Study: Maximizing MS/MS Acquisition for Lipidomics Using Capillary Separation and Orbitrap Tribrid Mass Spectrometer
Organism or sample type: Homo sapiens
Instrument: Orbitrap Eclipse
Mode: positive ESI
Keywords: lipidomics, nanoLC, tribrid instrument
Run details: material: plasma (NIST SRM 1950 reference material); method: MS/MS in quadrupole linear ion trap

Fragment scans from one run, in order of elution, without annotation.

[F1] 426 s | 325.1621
- 325.162	100%
- 266.958	8%
- 262.089	7%
- 256.810	13%
- 250.961	8%
- 237.052	6%
- 206.972	21%
- 204.939	9%
- 192.959	13%
- 189.060	29%
- 181.085	9%
- 140.956	6%
- 123.021	7%
- 120.941	7%
- 108.873	6%
- 90.962	9%
- 82.888	9%
- 80.931	25%

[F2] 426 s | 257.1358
- 239.052	11%
- 206.925	11%
- 202.079	17%
- 199.004	8%
- 145.064	14%
- 142.936	9%
- 140.952	11%
- 128.988	7%
- 123.092	16%
- 121.000	19%
- 102.050	29%
- 95.122	9%
- 85.010	10%
- 82.989	33%
- 80.929	100%
- 71.023	10%
- 57.019	31%
- 54.930	9%

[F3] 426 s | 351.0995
- 292.919	44%
- 291.006	22%
- 282.914	43%
- 242.878	48%
- 230.974	34%
- 224.904	34%
- 215.031	28%
- 202.024	27%
- 184.000	18%
- 174.986	18%
- 162.982	17%
- 146.911	16%
- 123.149	28%
- 104.965	100%
- 101.068	26%
- 90.939	23%
- 82.950	20%
- 80.890	70%

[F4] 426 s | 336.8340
- 279.098	10%
- 278.735	8%
- 276.952	6%
- 269.055	15%
- 231.026	17%
- 220.990	9%
- 219.039	11%
- 216.796	6%
- 210.894	8%
- 202.035	6%
- 200.931	18%
- 142.966	17%
- 140.980	10%
- 132.950	9%
- 101.996	6%
- 90.970	30%
- 83.030	45%
- 80.986	100%

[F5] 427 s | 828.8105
- 586.999	9%
- 556.628	9%
- 536.633	9%
- 524.554	11%
- 518.972	8%
- 498.930	10%
- 488.750	10%
- 450.717	8%
- 448.791	11%
- 438.756	13%
- 420.844	30%
- 362.985	19%
- 352.909	49%
- 294.915	11%
- 226.904	100%
- 216.923	59%
- 158.816	10%
- 90.938	10%

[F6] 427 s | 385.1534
- 329.022	22%
- 300.984	13%
- 270.944	16%
- 255.076	45%
- 251.045	25%
- 227.021	38%
- 225.035	27%
- 223.061	13%
- 193.057	16%
- 191.014	30%
- 183.047	23%
- 149.023	16%
- 143.002	27%
- 135.051	100%
- 123.094	22%
- 102.121	21%
- 91.018	18%
- 80.891	53%

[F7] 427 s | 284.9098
- 158.905	5%
- 148.945	14%
- 91.044	37%
- 80.981	100%

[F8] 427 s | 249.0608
- 231.137	27%
- 220.908	37%
- 203.101	25%
- 193.066	52%
- 191.089	100%
- 189.145	26%
- 161.021	65%
- 133.033	20%
- 123.106	20%
- 121.023	15%
- 118.982	27%
- 118.064	40%
- 109.128	19%
- 107.111	27%
- 106.111	19%
- 83.026	14%
- 80.980	27%
- 56.949	21%

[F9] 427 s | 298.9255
- 280.935	23%
- 240.895	38%
- 239.166	11%
- 230.984	20%
- 228.935	7%
- 222.890	8%
- 213.044	12%
- 172.927	14%
- 170.994	6%
- 163.007	43%
- 135.052	11%
- 123.094	10%
- 104.967	100%
- 91.058	25%
- 82.939	15%
- 80.904	55%
- 64.900	11%
- 56.937	10%

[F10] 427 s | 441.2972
- 423.098	14%
- 383.126	10%
- 373.071	13%
- 352.151	46%
- 341.237	30%
- 323.297	11%
- 315.210	29%
- 255.070	11%
- 202.071	14%
- 184.131	23%
- 181.018	12%
- 140.110	53%
- 135.011	15%
- 123.138	26%
- 102.128	91%
- 99.000	100%
- 80.878	42%
- 58.025	20%

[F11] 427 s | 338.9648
- 281.012	7%
- 278.998	8%
- 270.889	33%
- 242.930	19%
- 224.948	7%
- 222.935	7%
- 220.950	13%
- 203.006	74%
- 185.141	11%
- 172.919	27%
- 158.897	17%
- 144.948	12%
- 142.901	6%
- 134.968	100%
- 104.926	32%
- 91.020	47%
- 82.943	23%
- 80.996	21%

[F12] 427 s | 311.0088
- 253.076	9%
- 242.908	26%
- 239.102	100%
- 231.002	13%
- 227.026	9%
- 224.958	40%
- 221.100	73%
- 184.962	7%
- 175.002	51%
- 162.939	6%
- 140.981	6%
- 134.989	24%
- 122.975	8%
- 106.866	10%
- 91.043	22%
- 80.903	9%
- 73.057	18%
- 64.888	7%

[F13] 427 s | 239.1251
- 221.057	100%
- 193.117	13%
- 164.959	12%
- 162.986	14%
- 150.986	11%
- 149.098	14%
- 133.051	17%
- 124.995	12%
- 123.148	30%
- 111.051	15%
- 109.087	15%
- 104.985	32%
- 95.061	16%
- 91.055	90%
- 89.061	59%
- 80.978	21%
- 73.034	39%
- 57.000	14%

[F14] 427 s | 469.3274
- 411.134	4%
- 410.185	4%
- 401.046	5%
- 369.168	14%
- 343.293	6%
- 329.194	5%
- 302.123	6%
- 288.963	8%
- 286.116	8%
- 265.128	5%
- 184.197	20%
- 168.179	29%
- 123.132	20%
- 112.050	5%
- 102.099	100%
- 86.080	7%

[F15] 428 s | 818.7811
- 546.927	14%
- 488.873	10%
- 478.762	17%
- 430.868	15%
- 420.901	12%
- 410.822	46%
- 363.035	11%
- 360.955	13%
- 352.792	53%
- 342.897	36%
- 294.908	12%
- 285.036	19%
- 226.834	80%
- 218.894	12%
- 216.926	100%
- 191.046	12%
- 91.005	13%
- 80.885	15%

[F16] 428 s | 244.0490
- 226.118	31%
- 170.079	24%
- 163.980	20%
- 159.911	21%
- 144.107	100%
- 123.106	22%
- 107.917	17%
- 104.127	45%
- 103.069	33%
- 102.109	53%
- 87.039	39%
- 85.022	73%
- 83.093	83%
- 78.103	18%
- 72.978	17%
- 69.026	53%
- 56.927	24%
- 54.992	65%

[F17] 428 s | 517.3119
- 517.316	100%
- 470.388	8%
- 449.392	40%
- 384.269	8%
- 328.239	10%
- 313.040	8%
- 302.239	20%
- 270.938	5%
- 255.079	10%
- 245.031	5%
- 239.026	6%
- 224.949	9%
- 221.154	12%
- 200.085	24%
- 195.011	5%
- 184.080	7%
- 123.030	16%
- 90.957	9%

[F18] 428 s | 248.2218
- 221.981	10%
- 203.997	5%
- 188.980	5%
- 159.898	8%
- 119.967	8%
- 106.097	100%
- 102.916	5%
- 84.998	7%
- 56.949	16%

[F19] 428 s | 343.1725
- 255.107	8%
- 227.048	4%
- 220.004	9%
- 216.999	11%
- 206.944	5%
- 202.053	20%
- 163.036	13%
- 158.915	12%
- 148.996	12%
- 144.985	7%
- 142.999	18%
- 123.084	20%
- 104.994	10%
- 102.102	7%
- 90.945	42%
- 86.083	5%
- 80.939	100%
- 73.055	4%

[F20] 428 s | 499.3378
- 499.334	100%
- 426.348	6%
- 392.201	4%
- 328.123	4%
- 298.145	5%
- 285.257	4%
- 257.291	5%
- 227.074	6%
- 216.107	18%
- 203.014	6%
- 202.141	4%
- 200.143	4%
- 198.141	8%
- 184.133	12%
- 123.095	21%
- 102.115	61%
- 90.952	4%
- 84.092	7%

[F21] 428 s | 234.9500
- 217.110	12%
- 192.950	5%
- 189.103	7%
- 179.123	100%
- 177.072	10%
- 175.039	6%
- 160.947	5%
- 133.132	4%
- 123.081	17%
- 102.108	19%
- 100.951	7%
- 98.961	8%
- 95.058	8%
- 90.959	7%
- 86.114	19%
- 81.071	10%
- 69.017	7%
- 56.907	92%

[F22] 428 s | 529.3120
- 467.412	53%
- 430.183	100%
- 429.234	60%
- 423.270	25%
- 417.071	25%
- 394.337	35%
- 390.206	50%
- 316.119	40%
- 216.845	26%
- 209.982	47%
- 200.080	50%
- 184.077	27%
- 170.123	76%
- 158.991	29%
- 134.978	31%
- 102.122	42%
- 100.942	31%
- 81.032	35%

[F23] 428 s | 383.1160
- 342.918	5%
- 325.085	6%
- 322.899	8%
- 315.153	5%
- 260.014	4%
- 246.884	9%
- 241.959	17%
- 216.042	8%
- 202.998	100%
- 189.032	9%
- 135.033	12%
- 80.969	8%

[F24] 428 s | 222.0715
- 204.024	100%
- 165.968	6%
- 91.998	13%
- 91.052	23%
- 80.918	5%
- 73.998	12%
- 73.000	22%

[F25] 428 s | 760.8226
- 488.891	16%
- 458.822	6%
- 448.764	5%
- 430.773	13%
- 420.939	30%
- 373.062	5%
- 363.050	9%
- 362.668	7%
- 352.887	46%
- 313.049	5%
- 295.071	19%
- 284.895	10%
- 270.936	6%
- 227.035	100%
- 216.902	78%
- 158.955	25%
- 90.929	10%
- 80.889	7%

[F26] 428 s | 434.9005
- 334.748	80%
- 298.927	63%
- 284.143	28%
- 240.973	78%
- 234.196	29%
- 230.917	77%
- 216.924	42%
- 202.100	100%
- 172.927	55%
- 162.995	32%
- 143.183	31%
- 134.966	37%
- 123.164	57%
- 104.945	97%
- 102.052	66%
- 98.970	45%
- 90.933	54%
- 80.982	88%

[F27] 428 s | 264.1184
- 246.174	5%
- 222.089	100%
- 206.140	6%
- 204.007	55%
- 201.993	5%
- 144.056	9%
- 123.104	4%
- 102.067	11%
- 80.985	5%
- 57.931	6%

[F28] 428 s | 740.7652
- 537.057	6%
- 526.882	6%
- 469.069	13%
- 410.761	25%
- 400.999	25%
- 352.735	13%
- 350.910	10%
- 343.031	16%
- 342.650	7%
- 332.920	9%
- 264.933	13%
- 227.080	13%
- 226.769	23%
- 216.984	100%
- 206.946	13%
- 158.961	9%
- 90.957	8%
- 80.934	10%

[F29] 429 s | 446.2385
- 359.983	61%
- 359.331	8%
- 358.895	13%
- 346.173	6%
- 342.139	5%
- 326.013	8%
- 242.004	5%
- 240.875	5%
- 204.071	6%
- 202.985	7%
- 202.081	13%
- 167.022	10%
- 150.111	7%
- 148.952	11%
- 102.035	14%
- 99.019	100%
- 91.044	19%
- 72.950	16%

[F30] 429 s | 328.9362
- 270.953	39%
- 269.011	9%
- 255.115	21%
- 242.862	14%
- 221.055	9%
- 216.160	8%
- 203.108	65%
- 202.107	9%
- 197.063	13%
- 182.974	12%
- 162.922	13%
- 142.999	14%
- 137.009	13%
- 134.972	100%
- 123.126	22%
- 98.959	52%
- 82.989	16%
- 80.916	48%

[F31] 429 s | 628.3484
- 528.353	100%
- 488.121	28%
- 471.200	9%
- 427.115	19%
- 371.178	7%
- 355.068	8%
- 297.023	7%
- 241.039	17%
- 239.049	8%
- 226.819	6%
- 225.000	6%
- 222.966	16%
- 222.156	6%
- 184.083	10%
- 134.928	6%
- 119.139	16%
- 90.959	6%
- 80.933	9%

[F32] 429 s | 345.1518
- 222.079	100%
- 204.046	30%
- 102.026	4%
- 90.980	9%
- 82.964	11%
- 80.982	13%

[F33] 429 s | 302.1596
- 202.157	25%
- 176.026	13%
- 162.049	8%
- 145.052	5%
- 123.149	38%
- 102.116	100%
- 99.021	25%
- 81.019	10%
- 61.978	7%
- 57.961	13%

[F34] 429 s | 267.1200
- 249.089	13%
- 225.131	15%
- 221.026	10%
- 209.080	16%
- 207.160	10%
- 199.011	15%
- 193.027	9%
- 178.980	8%
- 148.950	7%
- 140.974	25%
- 133.042	16%
- 123.012	14%
- 99.089	8%
- 95.046	8%
- 89.023	7%
- 84.975	7%
- 80.899	100%
- 56.935	12%

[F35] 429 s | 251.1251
- 232.889	10%
- 193.058	8%
- 191.030	20%
- 177.013	4%
- 152.936	7%
- 148.936	25%
- 135.036	29%
- 123.100	5%
- 120.967	4%
- 120.078	9%
- 117.043	4%
- 107.054	5%
- 98.997	22%
- 94.980	11%
- 83.053	5%
- 80.956	9%
- 58.920	100%
- 56.934	15%

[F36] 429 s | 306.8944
- 249.026	86%
- 246.987	13%
- 239.177	10%
- 238.856	11%
- 190.971	56%
- 188.896	11%
- 170.939	61%
- 166.010	11%
- 165.048	15%
- 164.006	16%
- 158.810	10%
- 135.006	13%
- 121.013	24%
- 98.998	14%
- 90.943	100%
- 80.952	20%
- 65.016	12%
- 62.951	11%

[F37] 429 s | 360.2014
- 291.860	8%
- 260.109	24%
- 220.081	7%
- 218.892	6%
- 216.059	40%
- 176.069	22%
- 164.015	8%
- 162.969	11%
- 161.993	5%
- 159.016	35%
- 141.990	11%
- 123.120	31%
- 102.113	100%
- 99.022	14%
- 88.049	5%
- 84.047	6%
- 81.061	12%
- 61.968	7%

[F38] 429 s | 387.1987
- 265.153	18%
- 255.142	76%
- 251.044	33%
- 241.016	25%
- 226.973	41%
- 224.989	38%
- 223.174	20%
- 221.030	21%
- 193.063	20%
- 191.076	46%
- 182.853	23%
- 148.961	21%
- 142.990	33%
- 134.992	100%
- 123.143	36%
- 102.009	31%
- 91.017	24%
- 80.964	66%

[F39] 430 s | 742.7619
- 470.804	32%
- 442.848	16%
- 424.857	23%
- 420.835	14%
- 412.885	23%
- 410.825	22%
- 403.004	27%
- 402.650	31%
- 356.919	17%
- 344.784	36%
- 342.859	18%
- 334.805	17%
- 276.803	16%
- 226.940	62%
- 218.927	54%
- 216.854	100%
- 208.874	23%
- 81.003	17%

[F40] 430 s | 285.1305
- 158.987	4%
- 148.951	15%
- 123.057	6%
- 90.963	33%
- 80.975	100%

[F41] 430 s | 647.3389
- 615.072	6%
- 600.797	5%
- 589.069	5%
- 511.071	5%
- 459.251	6%
- 433.232	61%
- 416.304	5%
- 415.107	5%
- 386.094	9%
- 248.926	7%
- 242.126	6%
- 216.129	100%
- 202.034	20%
- 158.957	10%
- 134.929	6%
- 123.013	33%
- 102.071	6%
- 81.001	5%

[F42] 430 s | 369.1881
- 327.081	34%
- 311.002	7%
- 301.011	19%
- 299.039	100%
- 283.015	9%
- 281.092	23%
- 242.995	5%
- 233.040	19%
- 225.014	10%
- 175.018	9%
- 172.972	6%
- 167.009	87%
- 149.007	99%
- 123.115	6%
- 105.084	20%
- 96.943	8%
- 91.006	11%
- 73.050	7%

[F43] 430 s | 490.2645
- 490.261	100%
- 472.146	7%
- 432.219	7%
- 390.196	13%
- 354.028	5%
- 246.106	58%
- 216.031	6%
- 210.089	6%
- 189.019	6%
- 184.205	8%
- 175.957	6%
- 160.086	7%
- 145.043	6%
- 134.970	6%
- 123.084	26%
- 102.076	47%
- 99.053	7%
- 80.992	10%

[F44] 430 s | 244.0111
- 226.073	20%
- 202.079	25%
- 170.069	17%
- 164.019	21%
- 159.914	18%
- 144.096	100%
- 124.150	15%
- 108.015	16%
- 104.106	38%
- 103.027	32%
- 102.071	91%
- 86.986	40%
- 85.005	73%
- 80.957	23%
- 69.008	29%
- 61.999	14%
- 56.970	27%
- 54.970	45%

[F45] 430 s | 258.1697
- 241.023	26%
- 215.052	27%
- 213.196	14%
- 199.013	25%
- 191.019	100%
- 172.998	14%
- 159.031	40%
- 147.050	16%
- 140.970	14%
- 133.157	20%
- 129.080	20%
- 123.086	14%
- 121.108	15%
- 110.975	17%
- 101.045	27%
- 82.922	37%
- 80.964	82%
- 57.982	29%

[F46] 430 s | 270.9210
- 220.893	4%
- 203.064	11%
- 135.012	100%
- 123.122	6%
- 117.079	10%
- 104.979	38%
- 91.002	5%
- 82.927	5%
- 80.961	8%

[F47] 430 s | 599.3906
- 499.298	27%
- 467.415	8%
- 416.240	4%
- 385.250	44%
- 324.208	5%
- 302.128	16%
- 298.255	99%
- 285.138	9%
- 242.136	4%
- 216.108	100%
- 202.095	12%
- 184.128	93%
- 166.129	12%
- 159.034	5%
- 123.105	25%
- 102.056	39%
- 84.112	11%
- 81.030	5%

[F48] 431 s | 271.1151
- 242.955	6%
- 220.873	5%
- 203.056	10%
- 145.075	6%
- 135.000	100%
- 123.123	6%
- 116.993	9%
- 104.983	38%
- 90.965	5%
- 83.010	7%
- 80.996	9%

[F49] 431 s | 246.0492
- 204.015	18%
- 189.041	43%
- 164.017	32%
- 161.907	25%
- 146.000	23%
- 145.031	23%
- 123.086	12%
- 119.929	20%
- 115.043	46%
- 102.034	100%
- 100.990	35%
- 99.012	57%
- 84.933	20%
- 84.043	54%
- 83.107	12%
- 72.984	25%
- 68.960	20%
- 62.021	24%

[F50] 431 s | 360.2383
- 342.197	4%
- 260.110	26%
- 220.076	8%
- 216.147	54%
- 203.097	5%
- 176.051	23%
- 162.972	9%
- 159.044	27%
- 146.095	5%
- 142.014	5%
- 128.059	6%
- 123.029	32%
- 102.104	100%
- 98.991	19%
- 84.009	6%
- 81.037	10%
- 73.039	6%
- 61.995	8%

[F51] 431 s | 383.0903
- 342.892	6%
- 325.022	6%
- 322.966	6%
- 314.987	7%
- 246.971	8%
- 242.002	13%
- 215.997	7%
- 203.063	100%
- 188.998	6%
- 135.095	13%
- 82.923	6%
- 80.905	15%

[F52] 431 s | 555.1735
- 366.762	25%
- 360.994	31%
- 351.194	28%
- 350.730	44%
- 298.803	28%
- 298.231	24%
- 292.864	20%
- 283.125	22%
- 240.955	82%
- 232.972	19%
- 230.920	62%
- 226.992	41%
- 224.903	25%
- 216.936	100%
- 123.033	19%
- 104.963	39%
- 90.899	20%
- 80.971	19%

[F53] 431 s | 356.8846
- 298.940	14%
- 289.034	31%
- 270.974	10%
- 250.121	24%
- 240.862	20%
- 230.992	12%
- 220.962	96%
- 216.062	48%
- 202.051	32%
- 162.934	10%
- 159.004	21%
- 143.103	51%
- 123.114	36%
- 115.004	9%
- 105.010	25%
- 90.959	100%
- 82.940	8%
- 80.934	38%

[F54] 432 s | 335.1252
- 317.239	11%
- 277.081	11%
- 266.838	18%
- 219.073	14%
- 216.969	13%
- 215.035	7%
- 208.969	9%
- 206.890	7%
- 202.058	9%
- 201.045	7%
- 198.924	16%
- 162.912	7%
- 149.001	18%
- 140.898	20%
- 90.967	31%
- 85.044	9%
- 82.889	51%
- 80.942	100%

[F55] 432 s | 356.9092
- 298.936	16%
- 288.984	30%
- 270.929	8%
- 250.193	29%
- 240.959	17%
- 230.955	16%
- 220.842	89%
- 216.141	49%
- 202.137	27%
- 162.884	12%
- 158.962	25%
- 143.049	51%
- 123.134	32%
- 105.021	25%
- 90.912	100%
- 82.935	9%
- 80.927	34%
- 73.064	12%

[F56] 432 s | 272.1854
- 163.994	8%
- 145.021	4%
- 140.137	12%
- 136.004	19%
- 134.959	6%
- 123.133	46%
- 114.914	17%
- 104.922	10%
- 99.088	5%
- 85.093	6%
- 84.119	16%
- 81.059	16%
- 57.940	100%
- 56.960	10%

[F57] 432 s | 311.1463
- 242.937	18%
- 239.004	100%
- 238.200	7%
- 237.100	7%
- 230.980	15%
- 226.959	6%
- 225.051	46%
- 221.013	78%
- 175.058	40%
- 165.045	5%
- 134.956	20%
- 122.989	9%
- 106.977	7%
- 90.974	24%
- 84.994	6%
- 80.936	8%
- 73.030	18%
- 56.941	5%

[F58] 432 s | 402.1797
- 300.021	39%
- 296.059	63%
- 266.980	65%
- 255.061	47%
- 240.098	61%
- 239.110	61%
- 226.010	98%
- 225.053	87%
- 222.053	89%
- 221.046	50%
- 216.966	52%
- 197.009	55%
- 149.043	49%
- 140.915	42%
- 123.027	77%
- 99.028	100%
- 91.031	50%
- 80.868	92%

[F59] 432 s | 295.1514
- 226.978	10%
- 225.065	50%
- 202.144	4%
- 158.929	25%
- 123.139	7%
- 90.941	100%
- 81.027	5%
- 73.014	11%

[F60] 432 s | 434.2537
- 434.254	100%
- 375.103	8%
- 374.021	7%
- 366.068	7%
- 322.211	7%
- 292.935	8%
- 234.126	89%
- 194.017	7%
- 177.114	20%
- 162.037	19%
- 149.005	5%
- 133.021	14%
- 123.132	41%
- 104.038	5%
- 98.943	5%
- 96.985	5%
- 84.927	6%
- 81.013	6%

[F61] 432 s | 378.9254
- 321.078	45%
- 310.815	23%
- 260.047	21%
- 242.885	42%
- 216.117	31%
- 203.057	28%
- 202.148	38%
- 184.922	14%
- 175.025	49%
- 158.978	21%
- 143.123	40%
- 134.960	52%
- 123.129	34%
- 106.967	38%
- 102.125	14%
- 90.900	20%
- 82.927	41%
- 81.022	100%

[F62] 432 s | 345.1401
- 286.994	14%
- 285.076	9%
- 222.003	100%
- 218.979	13%
- 216.965	11%
- 208.998	10%
- 204.071	40%
- 203.023	11%
- 197.084	17%
- 189.000	14%
- 158.863	14%
- 140.991	16%
- 123.061	14%
- 104.947	11%
- 102.131	18%
- 90.959	55%
- 82.904	55%
- 80.960	82%

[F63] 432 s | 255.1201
- 227.009	9%
- 197.047	9%
- 159.030	12%
- 139.015	10%
- 137.028	12%
- 135.134	18%
- 128.950	16%
- 123.103	26%
- 121.124	13%
- 111.037	10%
- 98.898	13%
- 97.079	9%
- 91.046	15%
- 82.983	16%
- 80.934	100%
- 69.048	16%
- 56.906	19%
- 54.920	11%

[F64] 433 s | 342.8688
- 217.000	9%
- 206.950	4%
- 202.042	9%
- 158.981	10%
- 148.919	8%
- 143.005	8%
- 123.061	11%
- 102.076	5%
- 90.939	42%
- 81.005	100%

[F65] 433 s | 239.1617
- 221.055	100%
- 193.061	10%
- 132.958	17%
- 123.021	20%
- 121.043	14%
- 110.958	10%
- 109.015	12%
- 105.089	23%
- 95.023	15%
- 91.007	74%
- 89.010	36%
- 85.018	12%
- 83.019	9%
- 80.979	12%
- 73.022	34%
- 68.937	9%
- 64.972	11%
- 56.952	15%

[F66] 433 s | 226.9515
- 199.914	15%
- 160.016	6%
- 94.881	6%
- 91.981	49%
- 90.955	100%
- 88.069	9%
- 86.955	7%
- 85.072	7%
- 84.033	23%
- 83.100	14%
- 80.999	7%
- 73.056	7%
- 72.104	6%
- 69.009	7%
- 59.953	8%
- 56.960	11%
- 55.895	21%
- 54.925	30%

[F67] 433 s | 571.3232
- 402.150	5%
- 371.241	100%
- 331.194	8%
- 324.177	14%
- 216.020	6%
- 202.168	20%
- 123.107	25%

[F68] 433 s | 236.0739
- 218.980	100%
- 180.125	23%
- 179.144	6%
- 176.131	5%
- 170.985	12%
- 143.015	5%
- 141.005	54%
- 135.151	6%
- 133.119	19%
- 119.958	6%
- 107.085	5%
- 105.062	13%
- 104.088	46%
- 95.057	46%
- 77.004	12%
- 57.988	8%
- 56.989	34%
- 55.991	39%

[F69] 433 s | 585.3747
- 585.381	100%
- 527.410	2%
- 485.341	13%
- 467.477	3%
- 449.251	4%
- 402.226	8%
- 385.264	15%
- 328.262	3%
- 324.260	2%
- 302.118	4%
- 284.138	24%
- 216.181	5%
- 202.099	17%
- 184.096	16%
- 166.075	3%
- 123.039	8%
- 102.096	24%
- 83.994	4%

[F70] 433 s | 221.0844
- 209.053	11%
- 204.977	16%
- 177.065	7%
- 165.026	4%
- 148.983	100%
- 123.093	4%
- 104.957	8%
- 96.927	5%
- 95.070	6%
- 91.041	26%
- 80.957	6%
- 74.930	10%
- 72.997	26%
- 44.923	5%

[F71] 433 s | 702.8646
- 499.005	4%
- 449.039	4%
- 438.887	4%
- 431.175	4%
- 430.782	7%
- 372.948	4%
- 362.999	28%
- 295.039	6%
- 226.988	100%
- 158.934	17%
- 90.963	9%

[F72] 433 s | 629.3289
- 529.301	15%
- 446.281	5%
- 429.084	7%
- 397.263	5%
- 385.266	15%
- 371.186	100%
- 331.147	7%
- 328.233	15%
- 324.194	16%
- 302.297	6%
- 246.166	27%
- 216.048	7%
- 202.174	31%
- 184.117	26%
- 102.097	39%
- 83.987	4%
- 81.005	6%

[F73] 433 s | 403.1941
- 329.104	37%
- 299.985	57%
- 296.142	100%
- 295.110	37%
- 255.038	39%
- 240.079	55%
- 239.170	59%
- 225.914	93%
- 224.984	99%
- 222.036	48%
- 221.042	43%
- 197.096	37%
- 140.888	39%
- 123.103	53%
- 100.095	38%
- 99.066	93%
- 91.033	47%
- 80.918	95%

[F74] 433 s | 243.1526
- 202.094	69%
- 193.073	28%
- 148.968	10%
- 145.039	29%
- 143.031	48%
- 128.109	12%
- 123.123	100%
- 121.124	9%
- 116.069	9%
- 103.040	18%
- 95.093	10%
- 85.042	31%
- 84.047	20%
- 81.026	51%
- 66.984	12%
- 62.017	30%
- 57.957	13%
- 56.983	39%
